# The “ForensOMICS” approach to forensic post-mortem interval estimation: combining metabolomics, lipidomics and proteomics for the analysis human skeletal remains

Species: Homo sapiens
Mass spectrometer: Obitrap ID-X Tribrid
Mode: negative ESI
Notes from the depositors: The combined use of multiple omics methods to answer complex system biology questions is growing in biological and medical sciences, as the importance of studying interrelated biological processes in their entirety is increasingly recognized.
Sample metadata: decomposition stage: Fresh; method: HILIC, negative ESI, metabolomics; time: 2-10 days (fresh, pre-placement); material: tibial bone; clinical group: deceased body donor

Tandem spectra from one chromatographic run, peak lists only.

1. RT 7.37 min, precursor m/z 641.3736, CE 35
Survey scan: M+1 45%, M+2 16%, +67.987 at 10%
mz:129.0058 int:22
mz:148.1347 int:17
mz:270.8878 int:19
mz:286.7457 int:17
mz:364.6552 int:15
mz:463.2702 int:36
mz:464.2706 int:22
mz:465.2729 int:74
mz:507.3187 int:95
mz:549.8372 int:18
mz:597.3687 int:100
mz:612.6407 int:22
mz:633.7914 int:15

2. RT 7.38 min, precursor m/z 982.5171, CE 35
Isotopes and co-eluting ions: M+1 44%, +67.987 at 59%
mz:97.8792 int:15
mz:112.9848 int:100
mz:127.0181 int:15
mz:175.9229 int:30
mz:182.1875 int:22
mz:248.9592 int:34
mz:272.8717 int:23
mz:282.0939 int:26
mz:315.9978 int:24
mz:343.6838 int:26

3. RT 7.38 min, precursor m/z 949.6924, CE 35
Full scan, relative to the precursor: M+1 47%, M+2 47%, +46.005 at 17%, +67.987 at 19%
mz:99.0807 int:23
mz:103.9367 int:14
mz:106.0062 int:17
mz:138.0140 int:25
mz:171.1016 int:25
mz:184.8956 int:26
mz:204.9696 int:26
mz:250.1450 int:23
mz:255.2315 int:100
mz:281.2465 int:81
mz:315.7408 int:24
mz:315.9786 int:25
mz:512.0085 int:27
mz:549.9574 int:30
mz:763.6050 int:54
mz:949.6812 int:55

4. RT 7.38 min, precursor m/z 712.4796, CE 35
mz:129.1471 int:100
mz:194.1512 int:84
mz:269.9733 int:79
mz:320.8049 int:83
mz:351.3125 int:86
mz:460.3541 int:98

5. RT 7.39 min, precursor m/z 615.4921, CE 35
mz:92.1128 int:92
mz:131.8569 int:82
mz:139.9842 int:88
mz:176.1348 int:84
mz:197.0669 int:98
mz:284.7204 int:90
mz:298.0688 int:95
mz:519.7930 int:100

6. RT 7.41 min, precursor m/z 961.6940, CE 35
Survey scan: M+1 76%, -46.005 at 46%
mz:102.0567 int:52
mz:118.0679 int:61
mz:139.0921 int:78
mz:173.8845 int:82
mz:434.7579 int:100

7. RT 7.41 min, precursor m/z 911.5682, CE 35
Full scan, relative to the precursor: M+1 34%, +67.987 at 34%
mz:96.9493 int:9
mz:99.9550 int:11
mz:103.9616 int:14
mz:112.9848 int:100
mz:136.9109 int:11
mz:141.9985 int:12
mz:180.1933 int:14
mz:180.9717 int:27
mz:200.1932 int:14
mz:313.7455 int:19
mz:614.8509 int:19
mz:636.3229 int:19
mz:715.5713 int:49
mz:824.2823 int:17

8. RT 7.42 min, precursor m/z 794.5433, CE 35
mz:111.0808 int:36
mz:112.0841 int:6
mz:173.0805 int:22
mz:207.1009 int:8
mz:225.1120 int:9
mz:229.1065 int:15
mz:253.2159 int:20
mz:254.2190 int:10
mz:255.2314 int:43
mz:256.2349 int:15
mz:281.2469 int:56
mz:282.2501 int:19
mz:376.1278 int:6
mz:401.9879 int:6
mz:483.3312 int:8
mz:484.3340 int:13
mz:511.3619 int:21
mz:512.3649 int:25
mz:556.3879 int:9
mz:744.5512 int:37
mz:748.5780 int:100
mz:794.5415 int:8

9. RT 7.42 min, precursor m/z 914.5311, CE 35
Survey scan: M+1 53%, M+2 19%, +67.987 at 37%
mz:97.9456 int:7
mz:112.9848 int:100
mz:113.8600 int:8
mz:121.0152 int:9
mz:180.9716 int:18
mz:181.1216 int:11
mz:203.2145 int:13
mz:225.1123 int:11
mz:281.2468 int:17
mz:282.2493 int:11
mz:362.1205 int:13
mz:523.2378 int:12
mz:540.7175 int:12
mz:582.4082 int:12
mz:634.3022 int:13
mz:827.6607 int:13
mz:846.6506 int:17

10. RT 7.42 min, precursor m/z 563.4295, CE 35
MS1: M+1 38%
mz:115.9908 int:5
mz:119.8878 int:6
mz:156.9319 int:6
mz:195.9255 int:6
mz:242.2240 int:5
mz:249.1481 int:7
mz:400.1777 int:6
mz:563.4293 int:100

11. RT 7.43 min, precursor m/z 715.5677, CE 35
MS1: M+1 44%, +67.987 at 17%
mz:90.0323 int:44
mz:182.1879 int:43
mz:362.8711 int:45
mz:424.6816 int:50
mz:568.3733 int:43
mz:655.4164 int:52
mz:713.5406 int:46
mz:715.5751 int:100

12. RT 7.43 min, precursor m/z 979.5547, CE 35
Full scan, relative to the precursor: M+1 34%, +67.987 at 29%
mz:112.9848 int:100
mz:210.2378 int:28
mz:248.9580 int:33
mz:255.2317 int:37
mz:302.7390 int:30
mz:348.6985 int:30
mz:507.7987 int:31
mz:596.1655 int:31
mz:857.6680 int:36

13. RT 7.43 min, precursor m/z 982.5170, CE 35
mz:112.9848 int:100
mz:206.1602 int:30
mz:342.1201 int:32
mz:430.2023 int:34
mz:451.9089 int:35
mz:469.3151 int:41
mz:485.5898 int:37
mz:511.7050 int:35

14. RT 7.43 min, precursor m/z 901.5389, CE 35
mz:102.9562 int:38
mz:106.0555 int:34
mz:109.0313 int:36
mz:280.2682 int:64
mz:355.2693 int:58
mz:363.3908 int:62
mz:364.0056 int:58
mz:488.7710 int:62
mz:647.4037 int:68
mz:681.9939 int:67
mz:715.5728 int:100
mz:866.3607 int:71

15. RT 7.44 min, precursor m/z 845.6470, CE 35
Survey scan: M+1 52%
mz:97.9354 int:9
mz:112.9848 int:100
mz:125.0965 int:9
mz:134.9077 int:10
mz:172.0506 int:11
mz:173.0443 int:11
mz:181.1226 int:19
mz:182.1253 int:12
mz:182.9470 int:12
mz:207.1005 int:20
mz:225.1118 int:25
mz:226.1152 int:17
mz:255.2316 int:18
mz:281.2469 int:62
mz:282.2501 int:42
mz:401.2413 int:12
mz:446.9012 int:14
mz:582.4078 int:34
mz:583.4083 int:50
mz:807.5701 int:15
mz:810.0171 int:17

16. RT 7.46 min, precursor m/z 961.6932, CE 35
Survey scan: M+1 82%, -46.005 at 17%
mz:120.0930 int:39
mz:126.9186 int:46
mz:156.0782 int:59
mz:190.8815 int:55
mz:255.2313 int:95
mz:281.2468 int:100
mz:362.8669 int:65
mz:451.7996 int:65
mz:716.5761 int:69

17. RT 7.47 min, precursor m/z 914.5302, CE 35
mz:112.9849 int:45
mz:128.8470 int:27
mz:188.1930 int:35
mz:198.8098 int:36
mz:281.2475 int:54
mz:429.3822 int:47
mz:536.4632 int:39
mz:578.8497 int:45
mz:602.8106 int:45
mz:846.6489 int:100

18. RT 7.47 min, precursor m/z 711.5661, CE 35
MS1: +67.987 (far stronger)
mz:83.8885 int:88
mz:132.0463 int:100
mz:281.2486 int:92
mz:396.1875 int:92
mz:509.6539 int:88
mz:530.7715 int:84

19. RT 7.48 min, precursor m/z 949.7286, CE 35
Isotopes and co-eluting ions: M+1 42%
mz:101.0477 int:46
mz:107.8918 int:54
mz:137.9182 int:60
mz:142.9895 int:58
mz:152.8102 int:70
mz:231.0973 int:64
mz:245.7980 int:78
mz:255.2312 int:100
mz:278.9842 int:70
mz:281.2481 int:85
mz:315.8457 int:64
mz:453.8026 int:75
mz:502.2403 int:78
mz:682.0898 int:78

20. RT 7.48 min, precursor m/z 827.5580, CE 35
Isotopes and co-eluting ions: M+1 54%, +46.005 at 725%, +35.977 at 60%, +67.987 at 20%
mz:96.9594 int:34
mz:96.9692 int:6
mz:128.9306 int:5
mz:134.8834 int:5
mz:168.0419 int:17
mz:214.0064 int:7
mz:239.1075 int:7
mz:263.0934 int:7
mz:291.0413 int:8
mz:405.4162 int:8
mz:767.6037 int:100
mz:827.5589 int:23

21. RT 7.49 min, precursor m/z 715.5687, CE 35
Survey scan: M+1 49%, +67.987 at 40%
mz:92.1272 int:76
mz:115.8729 int:75
mz:138.9601 int:71
mz:174.2041 int:68
mz:256.7513 int:75
mz:313.8851 int:83
mz:360.0743 int:79
mz:369.1681 int:77
mz:452.3704 int:82
mz:496.7165 int:79
mz:669.4116 int:100

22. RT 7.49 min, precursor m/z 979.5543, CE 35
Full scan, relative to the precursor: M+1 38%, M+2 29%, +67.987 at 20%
mz:102.8689 int:25
mz:103.9317 int:23
mz:112.9847 int:100
mz:113.0340 int:29
mz:138.9557 int:28
mz:181.1805 int:36
mz:193.9799 int:38
mz:195.8206 int:33
mz:248.9588 int:45
mz:440.9754 int:38
mz:517.3789 int:43
mz:595.9852 int:53

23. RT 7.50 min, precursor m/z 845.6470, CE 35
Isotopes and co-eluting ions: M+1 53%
mz:91.9486 int:15
mz:99.9429 int:15
mz:104.8658 int:15
mz:112.9848 int:42
mz:181.1224 int:32
mz:217.0856 int:52
mz:225.1121 int:48
mz:226.1158 int:45
mz:253.2163 int:29
mz:281.2470 int:100
mz:282.2502 int:80
mz:433.7961 int:29
mz:581.4020 int:34
mz:582.4072 int:36
mz:583.4146 int:54
mz:634.5814 int:33
mz:736.0440 int:28
mz:761.1567 int:30

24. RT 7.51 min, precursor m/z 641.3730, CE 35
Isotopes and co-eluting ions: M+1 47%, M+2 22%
mz:85.0585 int:14
mz:188.9247 int:13
mz:215.8209 int:19
mz:256.7916 int:14
mz:389.7893 int:14
mz:439.2806 int:13
mz:463.0131 int:15
mz:464.2714 int:23
mz:465.2713 int:57
mz:507.3190 int:66
mz:557.2224 int:17
mz:597.3689 int:100

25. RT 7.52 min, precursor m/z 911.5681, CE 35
mz:105.9632 int:17
mz:112.9848 int:100
mz:112.9887 int:14
mz:139.9995 int:19
mz:141.8577 int:21
mz:152.9365 int:18
mz:231.8158 int:23
mz:247.0503 int:27
mz:339.2427 int:22
mz:598.2564 int:24
mz:637.6805 int:27
mz:715.5760 int:44

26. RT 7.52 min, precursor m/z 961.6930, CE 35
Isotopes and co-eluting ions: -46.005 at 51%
mz:106.9949 int:44
mz:115.0760 int:47
mz:174.9546 int:100
mz:233.7807 int:76
mz:253.2164 int:70
mz:281.2466 int:100
mz:504.4309 int:74
mz:610.4221 int:84
mz:751.0563 int:68
mz:767.7844 int:69
mz:767.8748 int:92
mz:910.2736 int:79

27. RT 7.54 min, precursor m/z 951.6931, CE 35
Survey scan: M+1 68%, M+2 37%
mz:96.9593 int:2
mz:138.0050 int:3
mz:138.9343 int:2
mz:155.9361 int:2
mz:173.9709 int:3
mz:281.2457 int:5
mz:372.3492 int:3
mz:512.8611 int:3
mz:588.4849 int:3
mz:901.1961 int:3
mz:951.6915 int:100

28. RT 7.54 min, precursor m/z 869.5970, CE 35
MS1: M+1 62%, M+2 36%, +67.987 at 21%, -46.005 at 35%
mz:112.9848 int:100
mz:114.8839 int:20
mz:220.2635 int:31
mz:260.7948 int:30
mz:316.1811 int:34
mz:391.8806 int:36
mz:397.3297 int:39
mz:483.3415 int:46
mz:741.5916 int:87
mz:766.7265 int:44

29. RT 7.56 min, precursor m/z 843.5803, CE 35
mz:112.9848 int:47
mz:235.8939 int:11
mz:253.0722 int:11
mz:281.2470 int:23
mz:390.0572 int:12
mz:715.5736 int:17
mz:775.5298 int:100
mz:814.9411 int:15

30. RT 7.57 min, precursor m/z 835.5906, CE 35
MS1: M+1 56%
mz:121.9612 int:5
mz:127.0178 int:6
mz:142.0130 int:5
mz:147.9227 int:6
mz:283.2931 int:7
mz:396.0191 int:7
mz:426.6800 int:7
mz:438.4404 int:7
mz:627.5160 int:8
mz:699.5575 int:100
mz:772.0859 int:8
mz:789.6072 int:44

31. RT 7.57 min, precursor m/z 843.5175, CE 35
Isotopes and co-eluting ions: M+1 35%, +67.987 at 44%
mz:112.9848 int:34
mz:113.0237 int:22
mz:113.0278 int:8
mz:118.9203 int:8
mz:120.1299 int:8
mz:123.0215 int:10
mz:123.0581 int:9
mz:142.0958 int:9
mz:165.1288 int:10
mz:165.1900 int:10
mz:173.0736 int:13
mz:173.9401 int:10
mz:202.1579 int:14
mz:281.2462 int:16
mz:312.7107 int:12
mz:317.2952 int:14
mz:340.2208 int:13
mz:533.7242 int:13
mz:545.4828 int:14
mz:579.3937 int:13
mz:775.5306 int:100
mz:817.8873 int:15

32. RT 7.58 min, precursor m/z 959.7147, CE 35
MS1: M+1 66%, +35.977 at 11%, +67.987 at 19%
mz:96.0370 int:27
mz:103.9800 int:22
mz:146.1695 int:43
mz:200.8757 int:45
mz:230.8691 int:48
mz:255.2309 int:61
mz:281.2472 int:100
mz:282.2517 int:60
mz:289.3003 int:44
mz:372.2253 int:40
mz:474.3503 int:43
mz:518.5329 int:48

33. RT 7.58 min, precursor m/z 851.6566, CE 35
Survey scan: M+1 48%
mz:133.1039 int:2
mz:168.0419 int:13
mz:201.1379 int:2
mz:240.1980 int:2
mz:245.8132 int:2
mz:281.2484 int:2
mz:284.6996 int:2
mz:449.7538 int:3
mz:606.3252 int:3
mz:648.4926 int:3
mz:793.6189 int:100
mz:807.6249 int:3

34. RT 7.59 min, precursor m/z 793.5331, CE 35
mz:111.0807 int:39
mz:155.1068 int:9
mz:173.0807 int:19
mz:229.1066 int:15
mz:237.0552 int:8
mz:247.1170 int:14
mz:253.2157 int:17
mz:255.2314 int:55
mz:279.2314 int:25
mz:281.2469 int:25
mz:303.3394 int:8
mz:356.3724 int:10
mz:483.3335 int:9
mz:485.3464 int:46
mz:509.3464 int:31
mz:511.3630 int:10
mz:649.1508 int:9
mz:716.4785 int:9
mz:725.7442 int:8
mz:741.5927 int:11
mz:747.5741 int:100
mz:793.5318 int:92

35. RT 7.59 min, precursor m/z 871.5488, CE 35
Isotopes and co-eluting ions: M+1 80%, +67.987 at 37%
mz:112.9848 int:70
mz:125.0961 int:18
mz:132.0319 int:14
mz:218.0213 int:17
mz:243.1667 int:19
mz:261.1317 int:15
mz:368.9683 int:17
mz:393.9115 int:16
mz:453.4212 int:18
mz:470.1663 int:16
mz:502.1320 int:19
mz:504.5728 int:19
mz:804.5660 int:100

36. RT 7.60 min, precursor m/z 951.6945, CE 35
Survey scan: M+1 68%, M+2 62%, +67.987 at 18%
mz:96.9594 int:4
mz:255.2314 int:6
mz:289.3097 int:4
mz:441.2800 int:5
mz:542.7980 int:5
mz:793.6208 int:5
mz:951.6916 int:100

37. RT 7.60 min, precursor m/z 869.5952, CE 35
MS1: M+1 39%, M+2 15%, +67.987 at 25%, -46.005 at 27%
mz:98.9383 int:16
mz:112.9848 int:81
mz:156.9130 int:19
mz:157.8784 int:23
mz:233.1311 int:27
mz:268.1390 int:28
mz:281.2470 int:48
mz:323.7139 int:30
mz:361.2002 int:32
mz:607.8682 int:29
mz:741.5891 int:42
mz:801.5461 int:100

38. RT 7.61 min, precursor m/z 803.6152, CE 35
mz:97.0651 int:5
mz:123.0810 int:5
mz:125.0962 int:100
mz:168.0419 int:8
mz:187.0961 int:50
mz:209.0778 int:11
mz:227.2001 int:18
mz:243.1221 int:29
mz:253.2154 int:54
mz:255.2311 int:90
mz:261.1327 int:29
mz:281.2466 int:23
mz:471.3293 int:10
mz:493.3116 int:6
mz:497.3458 int:15
mz:499.3610 int:37
mz:519.3269 int:15
mz:521.3428 int:29
mz:525.3760 int:9
mz:547.3584 int:5
mz:735.5739 int:81
mz:743.5942 int:51

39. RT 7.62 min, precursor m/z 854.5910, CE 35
mz:168.0420 int:13
mz:303.2316 int:3
mz:691.7092 int:2
mz:722.1876 int:2
mz:793.6218 int:6
mz:794.6235 int:100

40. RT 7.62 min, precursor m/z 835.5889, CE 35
mz:89.0031 int:4
mz:92.0127 int:3
mz:155.8662 int:6
mz:157.0336 int:6
mz:182.0830 int:7
mz:195.1255 int:7
mz:333.8073 int:6
mz:393.0734 int:6
mz:627.5178 int:8
mz:699.5579 int:100
mz:789.6096 int:42

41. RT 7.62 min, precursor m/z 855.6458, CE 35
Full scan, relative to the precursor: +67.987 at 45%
mz:96.9592 int:17
mz:121.1321 int:23
mz:142.8966 int:23
mz:156.0221 int:27
mz:156.1717 int:25
mz:157.9118 int:24
mz:179.8551 int:27
mz:180.1081 int:30
mz:202.1346 int:33
mz:207.8557 int:31
mz:272.1570 int:37
mz:281.2469 int:100
mz:299.8859 int:35
mz:307.2617 int:61
mz:402.3735 int:32
mz:448.1937 int:34
mz:507.7933 int:34
mz:796.5820 int:100

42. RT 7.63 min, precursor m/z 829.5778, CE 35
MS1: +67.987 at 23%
mz:97.0652 int:1
mz:123.0806 int:1
mz:125.0961 int:30
mz:187.0961 int:11
mz:189.0714 int:1
mz:243.1219 int:10
mz:253.2155 int:18
mz:255.2309 int:4
mz:261.1324 int:8
mz:279.2311 int:5
mz:281.2465 int:26
mz:344.3731 int:1
mz:357.0017 int:2
mz:386.6558 int:2
mz:497.3452 int:7
mz:519.3274 int:5
mz:525.3760 int:9
mz:547.3605 int:4
mz:666.1550 int:2
mz:761.5895 int:28
mz:769.6072 int:7
mz:829.5767 int:100

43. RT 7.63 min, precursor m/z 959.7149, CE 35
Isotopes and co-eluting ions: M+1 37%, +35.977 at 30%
mz:98.0007 int:20
mz:107.9821 int:29
mz:128.0530 int:29
mz:146.9601 int:43
mz:174.9550 int:52
mz:281.2463 int:100
mz:350.1931 int:41
mz:370.2088 int:41
mz:500.4263 int:43
mz:652.0383 int:46
mz:893.5533 int:76

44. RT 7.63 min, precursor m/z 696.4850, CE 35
mz:83.0497 int:52
mz:100.9330 int:78
mz:115.9197 int:78
mz:158.9743 int:100
mz:170.1051 int:33
mz:223.8994 int:35
mz:311.6841 int:37
mz:366.7687 int:33
mz:485.2167 int:34
mz:525.1832 int:36
mz:541.1448 int:33

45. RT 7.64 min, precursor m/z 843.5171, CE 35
mz:170.1683 int:35
mz:209.9919 int:37
mz:231.1444 int:41
mz:281.2466 int:49
mz:367.7428 int:45
mz:443.2024 int:41
mz:513.7915 int:44
mz:775.5289 int:77
mz:789.8970 int:41
mz:793.6185 int:100

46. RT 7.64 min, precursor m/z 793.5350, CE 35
mz:99.0082 int:7
mz:111.0806 int:15
mz:114.0457 int:7
mz:122.1197 int:8
mz:125.0964 int:13
mz:127.0754 int:12
mz:129.1261 int:9
mz:207.1012 int:11
mz:225.1120 int:34
mz:253.2150 int:19
mz:255.2313 int:79
mz:270.2498 int:12
mz:281.2464 int:26
mz:305.9083 int:12
mz:483.3266 int:14
mz:485.3459 int:18
mz:554.7012 int:13
mz:555.3878 int:30
mz:669.1211 int:14
mz:733.5549 int:53
mz:747.5737 int:74
mz:793.5311 int:100

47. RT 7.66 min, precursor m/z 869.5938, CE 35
mz:112.9849 int:37
mz:115.8767 int:15
mz:119.9380 int:19
mz:147.1496 int:20
mz:344.1436 int:27
mz:358.7448 int:26
mz:417.2198 int:28
mz:445.2372 int:28
mz:525.0875 int:29
mz:610.3129 int:26
mz:636.4103 int:26
mz:636.8943 int:27
mz:801.5469 int:100
mz:842.9139 int:26

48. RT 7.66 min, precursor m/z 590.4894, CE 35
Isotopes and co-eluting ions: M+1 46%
mz:123.9495 int:78
mz:144.8351 int:69
mz:169.8057 int:100
mz:216.2290 int:77
mz:228.2835 int:84
mz:247.3003 int:73
mz:385.0132 int:89
mz:544.4719 int:77
mz:553.9110 int:87

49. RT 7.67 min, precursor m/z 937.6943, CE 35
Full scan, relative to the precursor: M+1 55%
mz:95.0979 int:18
mz:96.0585 int:18
mz:109.9922 int:22
mz:110.9109 int:23
mz:112.9848 int:40
mz:117.0980 int:25
mz:142.9391 int:31
mz:155.1117 int:38
mz:191.0259 int:31
mz:227.1994 int:35
mz:267.1944 int:35
mz:281.2462 int:41
mz:372.8270 int:33
mz:389.0376 int:36
mz:542.0555 int:38
mz:582.7708 int:36
mz:801.5457 int:62
mz:882.5096 int:46
mz:886.7637 int:45
mz:891.6239 int:100

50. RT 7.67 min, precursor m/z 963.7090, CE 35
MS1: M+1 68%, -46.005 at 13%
mz:104.1052 int:29
mz:117.0148 int:33
mz:122.8548 int:36
mz:122.8598 int:37
mz:146.9592 int:41
mz:204.1217 int:46
mz:253.2154 int:100
mz:278.2744 int:44
mz:281.2481 int:88
mz:344.1045 int:48
mz:348.9891 int:48
mz:379.0933 int:51

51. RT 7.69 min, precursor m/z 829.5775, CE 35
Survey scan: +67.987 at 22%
mz:125.0962 int:28
mz:187.0961 int:14
mz:196.7803 int:1
mz:209.0774 int:2
mz:236.0430 int:2
mz:243.1218 int:8
mz:247.7643 int:1
mz:253.2154 int:20
mz:255.2322 int:2
mz:261.1326 int:8
mz:281.2466 int:28
mz:364.9147 int:1
mz:365.3859 int:2
mz:497.3457 int:10
mz:519.3254 int:4
mz:525.3766 int:10
mz:547.3582 int:6
mz:659.7131 int:1
mz:661.5333 int:1
mz:761.5890 int:29
mz:769.6099 int:4
mz:829.5765 int:100

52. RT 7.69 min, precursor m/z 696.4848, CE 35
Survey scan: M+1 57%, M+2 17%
mz:100.9329 int:95
mz:115.9199 int:50
mz:158.9745 int:100

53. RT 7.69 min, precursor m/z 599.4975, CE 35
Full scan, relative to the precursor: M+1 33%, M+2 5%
mz:80.0379 int:17
mz:368.2477 int:21
mz:463.2716 int:100
mz:482.9758 int:21
mz:515.8569 int:19
mz:553.3210 int:58
mz:565.8674 int:17

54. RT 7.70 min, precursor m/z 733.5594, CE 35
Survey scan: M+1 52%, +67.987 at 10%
mz:91.1027 int:6
mz:94.8668 int:6
mz:99.0663 int:7
mz:103.9261 int:6
mz:113.0235 int:100
mz:140.0909 int:9
mz:281.2466 int:57
mz:463.2874 int:20
mz:469.3153 int:30
mz:500.2649 int:14
mz:521.2313 int:12
mz:555.3340 int:23
mz:597.3815 int:23
mz:627.5171 int:17
mz:668.1553 int:16
mz:687.4302 int:45
mz:687.5728 int:20
mz:731.2547 int:14
mz:733.5598 int:66

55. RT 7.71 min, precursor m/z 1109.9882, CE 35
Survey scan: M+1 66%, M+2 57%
mz:133.1170 int:8
mz:149.8244 int:10
mz:150.8900 int:10
mz:163.8643 int:9
mz:187.8655 int:11
mz:203.9685 int:11
mz:262.0518 int:10
mz:341.8001 int:11
mz:355.6966 int:13
mz:432.5127 int:11
mz:434.7035 int:12
mz:572.4785 int:100

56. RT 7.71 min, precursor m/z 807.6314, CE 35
mz:97.0653 int:3
mz:125.0964 int:53
mz:187.0964 int:27
mz:243.1223 int:12
mz:253.2157 int:35
mz:255.2314 int:5
mz:261.1327 int:14
mz:279.2313 int:5
mz:281.2468 int:44
mz:497.3456 int:31
mz:499.3615 int:4
mz:523.3605 int:3
mz:525.3766 int:39
mz:628.5189 int:2
mz:629.5196 int:6
mz:761.4208 int:3
mz:761.5892 int:100
mz:807.6302 int:8

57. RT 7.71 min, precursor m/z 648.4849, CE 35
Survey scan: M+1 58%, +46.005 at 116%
mz:99.9653 int:4
mz:110.9750 int:100
mz:160.9631 int:4
mz:480.2950 int:7
mz:518.0204 int:4
mz:582.1727 int:5
mz:586.9189 int:4
mz:606.0876 int:4

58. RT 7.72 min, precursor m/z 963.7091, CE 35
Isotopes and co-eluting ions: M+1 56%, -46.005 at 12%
mz:106.9965 int:51
mz:112.9849 int:89
mz:122.1527 int:62
mz:127.0587 int:58
mz:206.1973 int:82
mz:213.1880 int:78
mz:253.2160 int:100
mz:273.1059 int:75
mz:304.2097 int:78
mz:340.7653 int:87
mz:484.1746 int:86
mz:828.1085 int:85

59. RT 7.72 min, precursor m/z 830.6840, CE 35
mz:125.0963 int:5
mz:168.0421 int:2
mz:187.0966 int:3
mz:220.1456 int:2
mz:221.1531 int:10
mz:236.1037 int:14
mz:253.2153 int:4
mz:279.2310 int:71
mz:281.2468 int:13
mz:282.2505 int:2
mz:283.2623 int:30
mz:293.1741 int:12
mz:508.3380 int:4
mz:762.5917 int:6
mz:770.5663 int:100

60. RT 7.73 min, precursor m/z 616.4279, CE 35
mz:78.9182 int:22
mz:81.9762 int:2
mz:308.3782 int:2
mz:375.2368 int:10
mz:462.2837 int:11
mz:480.2946 int:100
mz:552.3316 int:4
mz:554.3110 int:4
mz:570.3441 int:61

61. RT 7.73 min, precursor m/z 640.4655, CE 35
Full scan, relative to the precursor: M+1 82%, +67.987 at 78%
mz:102.9561 int:100
mz:147.8367 int:21
mz:184.0334 int:19
mz:314.3331 int:18
mz:416.4283 int:19
mz:474.2122 int:18
mz:598.9456 int:20

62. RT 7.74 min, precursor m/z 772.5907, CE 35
mz:100.9328 int:5
mz:115.9197 int:2
mz:142.8352 int:2
mz:152.1516 int:2
mz:158.9744 int:6
mz:175.8286 int:3
mz:184.0929 int:2
mz:190.9979 int:2
mz:225.8209 int:3
mz:250.0412 int:3
mz:314.8617 int:3
mz:375.2360 int:8
mz:462.2838 int:78
mz:489.3219 int:8
mz:489.3595 int:3
mz:564.5336 int:10
mz:594.3802 int:100
mz:630.2077 int:3
mz:726.4767 int:63
mz:726.5861 int:38

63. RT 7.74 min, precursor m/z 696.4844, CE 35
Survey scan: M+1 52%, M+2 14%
mz:100.9329 int:95
mz:115.9199 int:48
mz:158.9745 int:100
